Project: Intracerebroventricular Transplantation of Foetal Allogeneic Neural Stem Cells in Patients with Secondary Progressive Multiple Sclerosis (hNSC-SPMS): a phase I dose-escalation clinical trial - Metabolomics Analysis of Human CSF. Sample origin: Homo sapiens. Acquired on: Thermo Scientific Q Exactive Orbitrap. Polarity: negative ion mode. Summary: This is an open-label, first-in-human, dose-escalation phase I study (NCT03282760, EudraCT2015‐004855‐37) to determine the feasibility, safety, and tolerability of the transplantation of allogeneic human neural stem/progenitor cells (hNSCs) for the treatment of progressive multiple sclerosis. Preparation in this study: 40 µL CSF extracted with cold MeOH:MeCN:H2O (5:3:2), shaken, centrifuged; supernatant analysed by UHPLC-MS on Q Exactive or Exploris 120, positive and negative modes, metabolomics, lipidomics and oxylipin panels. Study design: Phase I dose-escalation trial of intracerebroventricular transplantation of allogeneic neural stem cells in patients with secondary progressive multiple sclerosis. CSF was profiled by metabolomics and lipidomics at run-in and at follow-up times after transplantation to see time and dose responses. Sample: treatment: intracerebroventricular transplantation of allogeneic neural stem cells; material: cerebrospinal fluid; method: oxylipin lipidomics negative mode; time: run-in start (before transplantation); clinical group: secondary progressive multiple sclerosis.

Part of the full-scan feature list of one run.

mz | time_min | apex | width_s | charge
613.0761 | 5.54 | 2.0e5 | 2 | 1
297.2437 | 5.54 | 1.1e5 | 3 | 1
655.0689 | 5.54 | 4.9e4 | 2 | 1
717.4439 | 5.54 | 3.0e4 | 4 | 1
659.0824 | 5.54 | 2.9e4 | 2 | -
583.0278 | 5.54 | 2.5e4 | 3 | -
660.0822 | 5.54 | 2.2e4 | 2 | -
282.9949 | 5.54 | 9.4e4 | 5 | -
649.0544 | 5.54 | 4.3e4 | 2 | 1
181.0975 | 5.54 | 2.1e4 | 15 | -
302.0228 | 5.55 | 3.6e4 | 4 | -
557.0597 | 5.56 | 1.8e5 | 3 | 1
739.0878 | 5.56 | 1.8e5 | 2 | 1
723.1277 | 5.56 | 9.2e4 | 3 | 1
785.0932 | 5.56 | 9.1e4 | 2 | 1
649.0355 | 5.56 | 7.7e4 | 2 | -
775.1474 | 5.56 | 5.1e4 | 3 | 1
163.0605 | 5.56 | 4.5e4 | 3 | -
775.1839 | 5.56 | 3.7e4 | 3 | 1
741.1209 | 5.56 | 2.3e4 | 2 | 1
625.1302 | 5.56 | 2.1e4 | 3 | -
448.0830 | 5.56 | 2.0e4 | 1 | -
490.9962 | 5.57 | 2.7e5 | 2 | 1
734.0963 | 5.57 | 1.4e5 | 3 | 1
387.0975 | 5.57 | 8.0e4 | 3 | 1
755.1333 | 5.57 | 6.0e4 | 2 | 1
611.1148 | 5.57 | 5.7e4 | 4 | 1
761.1327 | 5.57 | 3.0e5 | 3 | 1
457.3174 | 5.57 | 5.6e4 | 3 | 1
641.1075 | 5.57 | 5.2e4 | 3 | 1
525.0798 | 5.57 | 4.1e4 | 3 | -
759.1150 | 5.57 | 4.1e4 | 3 | 1
627.0564 | 5.57 | 3.1e4 | 3 | -
740.1220 | 5.57 | 2.8e4 | 2 | -
463.0958 | 5.57 | 2.6e4 | 2 | -
748.1468 | 5.57 | 2.5e4 | 3 | 1
747.1171 | 5.57 | 2.4e4 | 1 | -
770.1334 | 5.57 | 2.2e4 | 2 | -
657.0472 | 5.58 | 9.0e4 | 3 | 1
463.2341 | 5.58 | 6.4e4 | 13 | -
